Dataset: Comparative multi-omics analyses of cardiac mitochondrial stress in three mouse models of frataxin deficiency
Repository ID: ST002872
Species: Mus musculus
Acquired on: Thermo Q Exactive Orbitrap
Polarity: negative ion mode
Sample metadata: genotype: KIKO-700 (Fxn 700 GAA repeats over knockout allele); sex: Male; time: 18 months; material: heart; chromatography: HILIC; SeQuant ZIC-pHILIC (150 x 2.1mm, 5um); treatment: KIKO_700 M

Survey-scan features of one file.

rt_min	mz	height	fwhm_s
8.93	360.130	3.4e4	9
8.93	218.999	2.0e4	21
8.93	217.014	1.8e4	10
8.93	269.088	1.8e4	15
8.96	142.020	1.3e5	95
8.96	343.187	5.8e4	9
8.96	209.030	4.3e4	28
8.96	307.119	3.9e4	11
8.96	198.090	2.8e4	9
8.96	281.107	2.6e4	5
8.96	166.054	2.4e4	64
8.96	194.046	2.1e4	88
8.96	97.029	1.7e4	34
8.96	156.001	1.6e4	10
8.96	170.082	1.3e4	13
8.98	367.105	5.6e4	9
8.98	201.113	2.6e4	20
8.98	265.030	2.4e4	20
8.98	173.057	2.0e4	23
8.98	185.118	1.8e4	7
8.98	171.041	1.7e4	32
8.98	165.040	1.6e4	12
9.00	112.988	6.1e4	27
9.00	140.986	5.9e4	15
9.00	166.072	5.4e4	20
9.00	145.014	4.5e4	63
9.00	249.126	4.2e4	10
9.00	423.175	3.6e4	11
9.00	119.030	2.1e4	64
9.00	301.140	1.8e4	5
9.00	172.025	1.6e4	33
9.00	182.070	1.6e4	7
9.00	160.040	1.5e4	20
9.00	131.054	1.5e4	15
9.00	100.012	1.4e4	12
9.02	262.069	1.5e5	14
9.02	218.006	1.4e5	87
9.02	98.967	6.2e4	20
9.02	200.068	3.0e4	15
9.02	177.030	2.9e4	121
9.02	121.039	2.7e4	42
9.02	89.042	1.9e4	10
9.02	87.045	1.6e4	48
9.04	120.066	1.3e5	16
9.04	89.002	1.1e5	5
9.04	113.061	4.7e4	21
9.04	420.059	3.4e4	11
9.04	272.054	2.6e4	14
9.04	327.129	2.5e4	14
9.04	196.025	1.7e4	10
9.04	284.051	1.3e4	10
9.06	338.056	5.6e4	12
9.06	322.078	3.5e4	14
9.06	141.011	1.9e4	65
9.06	111.045	1.3e4	6
9.08	156.043	1.4e5	18
9.08	202.026	1.3e5	82
9.08	306.968	4.3e4	12
9.08	344.072	3.2e4	12
9.08	238.025	3.0e4	14
9.08	187.010	2.5e4	46
9.08	181.085	2.4e4	14
9.08	219.992	2.1e4	22
9.08	145.087	2.1e4	75
9.08	169.025	1.6e4	11
9.08	234.976	1.4e4	11
9.08	209.057	1.4e4	15
9.10	283.028	1.4e5	44
9.10	89.034	4.0e4	26
9.10	173.082	3.2e4	58
9.10	92.928	3.1e4	15
9.10	178.978	2.9e4	47
9.10	144.038	1.9e4	11
9.10	343.037	1.7e4	19
9.10	144.981	1.4e4	10
9.10	185.118	1.3e4	15
9.12	116.972	1.3e5	52
9.12	374.992	6.1e4	33
9.12	187.047	5.3e4	16
9.12	365.031	4.9e4	43
9.12	172.958	2.7e4	51
9.12	285.026	2.0e4	43
9.12	538.998	1.8e4	24
9.14	119.947	9.2e4	23
9.14	359.015	7.5e4	25
9.14	170.833	6.2e4	11
9.14	168.836	4.8e4	10
9.14	441.017	4.7e4	24
9.14	456.995	3.9e4	17
9.14	250.043	3.6e4	14
9.14	175.072	1.7e4	10
9.14	177.048	1.5e4	25
9.14	166.062	1.3e4	9
9.16	132.982	4.8e4	44
9.16	172.830	3.4e4	11
9.16	256.996	3.1e4	25
9.16	125.991	2.9e4	12
9.16	211.883	2.9e4	11
9.16	317.018	2.7e4	15
9.16	94.925	2.6e4	15
9.16	94.981	2.3e4	77
9.16	229.997	1.7e4	15
9.18	182.950	3.3e4	15
9.18	109.008	2.2e4	41
9.18	79.957	1.6e4	11
9.18	172.098	1.5e4	17
9.18	139.023	1.5e4	49
9.18	228.099	1.3e4	6
9.20	168.078	1.2e5	13
9.20	381.009	7.7e4	43
9.20	209.969	7.1e4	17
9.20	176.981	6.3e4	35
9.20	121.944	3.5e4	20
9.20	284.030	2.4e4	41
9.20	429.126	2.3e4	10
9.20	523.020	2.0e4	39
9.20	360.017	1.6e4	25
9.22	192.958	1.2e5	46
9.22	158.046	6.1e4	130
9.22	194.955	4.7e4	36
9.22	463.012	3.3e4	42
9.22	166.014	2.8e4	116
9.22	282.980	2.2e4	11
9.22	356.964	2.1e4	37
9.22	447.035	1.9e4	41
9.22	168.041	1.8e4	26
9.22	201.088	1.7e4	9
9.24	167.035	5.1e4	29
9.24	318.932	5.0e4	24
9.24	206.994	3.6e4	18
9.24	215.837	2.1e4	15
9.24	108.996	1.8e4	14
9.24	145.041	1.4e4	42
9.26	89.047	9.1e4	15
9.26	193.013	3.7e4	18
9.26	202.029	2.6e4	14
9.26	158.034	2.5e4	18
9.26	216.992	1.9e4	30
9.26	181.062	1.8e4	17
9.26	106.981	1.8e4	20
9.29	173.093	1.1e5	14
9.29	159.077	5.2e4	25
9.29	145.062	4.7e4	15
9.29	214.996	4.5e4	22
9.29	258.984	2.8e4	41
9.29	140.010	1.9e4	19
9.29	195.041	1.4e4	13
9.31	307.070	4.7e4	10
9.31	315.026	3.6e4	18
9.31	220.032	3.5e4	20
9.31	417.571	2.5e4	33
9.31	299.048	1.8e4	14
9.31	163.999	1.4e4	15
9.31	89.140	1.4e4	22
9.31	217.036	1.3e4	16
9.33	308.984	1.2e5	12
9.33	171.066	1.1e5	17
9.33	114.031	8.0e4	23
9.33	296.998	2.0e4	17
9.33	181.025	2.0e4	17
9.33	310.131	1.7e4	9
9.33	337.063	1.6e4	12
9.33	152.071	1.4e4	19
9.33	208.061	1.3e4	10
9.35	149.045	1.4e5	14
9.35	241.093	4.8e4	18
9.35	97.004	3.2e4	24
9.35	190.072	2.8e4	15
9.35	162.056	1.6e4	9
9.35	236.992	1.5e4	19
9.35	188.035	1.4e4	33
9.35	139.023	1.4e4	27
9.37	239.040	1.2e5	22
9.37	89.002	7.8e4	9
9.37	321.043	5.5e4	21
9.37	397.029	3.3e4	22
9.37	242.014	2.3e4	22
9.37	271.105	1.9e4	27
9.37	370.140	1.8e4	9
9.39	371.136	8.5e4	12
9.39	159.041	2.5e4	47
9.39	381.051	2.2e4	15
9.39	125.900	1.9e4	22
9.39	111.045	1.4e4	30
9.39	138.028	1.3e4	6
9.41	100.961	3.6e4	58
9.41	135.945	3.2e4	58
9.41	173.057	2.8e4	15
9.41	127.076	1.9e4	31
9.41	204.030	1.7e4	26
9.41	143.054	1.3e4	18
9.43	318.096	7.4e4	17
9.43	345.115	5.2e4	18
9.43	420.144	2.7e4	16
9.43	320.093	2.4e4	17
9.43	113.989	1.3e4	9
9.46	282.119	5.2e4	18
9.46	168.033	2.2e4	8
9.46	263.012	1.9e4	40
9.46	115.023	1.7e4	52
